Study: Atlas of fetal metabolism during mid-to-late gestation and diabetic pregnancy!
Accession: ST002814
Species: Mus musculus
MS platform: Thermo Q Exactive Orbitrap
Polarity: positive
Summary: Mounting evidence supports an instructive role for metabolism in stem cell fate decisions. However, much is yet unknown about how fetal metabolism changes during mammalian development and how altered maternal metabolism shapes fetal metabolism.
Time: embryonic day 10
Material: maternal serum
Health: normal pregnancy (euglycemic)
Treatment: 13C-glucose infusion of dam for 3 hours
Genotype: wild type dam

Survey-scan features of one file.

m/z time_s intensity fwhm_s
297.2886 1480 4.5e3 86
200.2363 1480 3.7e3 29
242.1377 1480 3.4e3 25
258.2779 1484 6.1e3 72
147.1010 1484 3.8e3 89
194.1534 1487 6.0e3 65
370.1841 1487 4.3e3 101
238.1985 1487 3.9e3 36
247.2255 1487 3.9e3 75
324.1425 1487 3.6e3 47
139.0860 1487 3.4e3 21
199.0960 1487 3.3e3 18
258.2051 1491 4.2e3 97
380.3349 1491 3.7e3 72
196.1172 1494 4.1e3 115
526.4290 1494 3.9e3 104
170.0807 1494 3.8e3 39
241.1435 1494 3.4e3 40
212.0736 1502 9.5e3 54
185.0914 1502 4.6e3 163
212.1299 1505 9.8e3 54
240.1347 1505 3.7e3 39
167.0809 1505 3.7e3 54
309.1792 1505 3.4e3 36
154.1220 1512 3.9e3 79
344.0327 1512 3.3e3 64
230.2468 1516 6.1e4 43
148.0962 1516 4.1e3 14
213.0934 1519 1.3e4 100
409.2425 1519 6.4e3 210
152.0699 1519 4.4e3 199
155.0808 1519 3.8e3 121
288.1944 1519 3.7e3 140
225.1834 1519 3.6e3 18
304.2983 1523 1.1e4 54
200.9671 1523 3.4e3 36
91.0545 1527 5.2e3 50
366.2086 1527 3.9e3 50
126.0546 1527 3.7e3 43
316.2828 1530 4.2e3 210
209.0591 1530 4.0e3 50
127.0750 1530 3.7e3 129
196.1324 1530 3.6e3 25
319.1648 1534 4.1e3 32
242.2829 1534 4.1e3 39
238.1986 1534 4.0e3 67
212.1156 1537 9.9e3 39
141.0653 1537 4.6e3 64
309.3247 1537 4.3e3 53
117.0908 1537 4.2e3 125
134.0805 1537 4.1e3 118
433.0400 1537 4.1e3 32
243.1942 1537 4.0e3 125
460.0320 1537 3.5e3 39
89.0712 1537 3.4e3 93
147.1011 1541 4.4e3 46
224.1997 1541 3.8e3 32
196.1171 1541 3.6e3 21
218.1092 1541 3.1e3 35
239.2358 1544 5.1e3 142
184.0960 1544 3.3e3 32
202.2157 1548 2.8e4 35
212.1295 1548 2.4e4 35
138.0909 1548 4.4e3 161
161.1166 1548 4.2e3 29
424.3610 1548 4.1e3 167
150.1200 1548 4.0e3 50
171.1372 1551 2.6e4 154
228.2675 1551 7.0e3 96
225.1835 1551 4.5e3 119
140.0701 1551 4.2e3 92
201.1477 1551 4.1e3 154
122.0962 1551 4.0e3 178
257.2205 1551 3.5e3 25
241.2152 1555 4.2e3 146
240.1348 1555 4.1e3 63
215.1379 1562 3.7e3 28
239.0404 1562 3.7e3 63
194.1534 1566 4.4e3 28
170.0807 1569 4.0e3 28
111.0804 1569 3.9e3 28
155.1425 1569 3.6e3 53
214.2519 1573 4.7e3 103
154.1220 1573 3.9e3 49
231.0497 1573 3.7e3 77
143.0697 1576 4.2e3 171
346.0297 1576 3.8e3 42
200.2364 1579 8.4e3 85
213.1949 1579 6.7e3 67
214.2157 1579 5.9e3 45
265.1650 1579 4.5e3 121
129.0907 1579 3.9e3 39
194.1283 1583 3.9e3 17
212.1273 1587 3.5e4 74
158.1898 1587 3.2e4 63
212.1786 1587 2.7e4 53
174.1846 1587 6.5e3 53
223.1680 1587 4.6e3 60
241.1435 1587 3.9e3 113
188.1640 1587 3.5e3 31
186.2209 1590 3.6e4 145
171.1728 1590 1.4e4 63
341.2163 1590 4.8e3 127
161.1166 1590 4.3e3 28
161.0954 1590 4.2e3 70
212.1323 1594 1.0e4 28
538.0098 1597 4.7e3 183
218.1014 1597 4.4e3 139
370.1841 1597 4.3e3 81
136.1045 1597 4.0e3 203
127.0749 1597 3.6e3 39
212.0134 1601 3.4e4 49
212.1731 1604 2.2e4 25
258.2050 1604 4.2e3 35
212.0628 1608 3.0e4 21
171.1199 1608 6.8e3 245
371.3137 1608 5.3e3 220
205.1175 1608 4.7e3 42
171.0895 1611 1.1e4 60
159.1568 1611 3.8e3 14
213.0935 1618 1.8e4 59
343.2039 1618 4.0e3 21
199.1323 1618 3.5e3 21
212.0591 1621 3.6e4 28
170.1536 1621 4.5e3 173
309.1793 1621 3.8e3 39
117.0908 1625 4.0e3 60
212.1262 1629 3.5e4 28
319.1648 1629 4.2e3 21
321.9122 1629 4.1e3 18
91.0544 1632 5.2e3 70
388.3401 1636 4.3e3 81
212.1149 1639 8.8e3 70
212.0705 1639 6.5e3 77
245.2097 1639 4.7e3 112
382.0387 1639 4.3e3 49
370.1842 1639 4.1e3 46
409.2427 1639 3.9e3 32
366.2090 1639 3.7e3 18
194.1536 1643 4.1e3 42
166.0493 1643 3.5e3 32
171.1370 1646 2.2e4 32
211.0663 1646 4.6e3 56
140.0700 1646 4.4e3 32
257.2206 1646 4.0e3 42
283.1015 1646 3.9e3 24
212.1788 1657 2.2e4 38
171.1061 1657 4.9e3 28
251.1264 1657 4.4e3 31
228.0057 1657 4.2e3 21
231.1579 1657 3.9e3 35
103.0867 1660 4.6e3 98
265.1651 1660 3.9e3 42
171.1045 1664 5.2e3 28
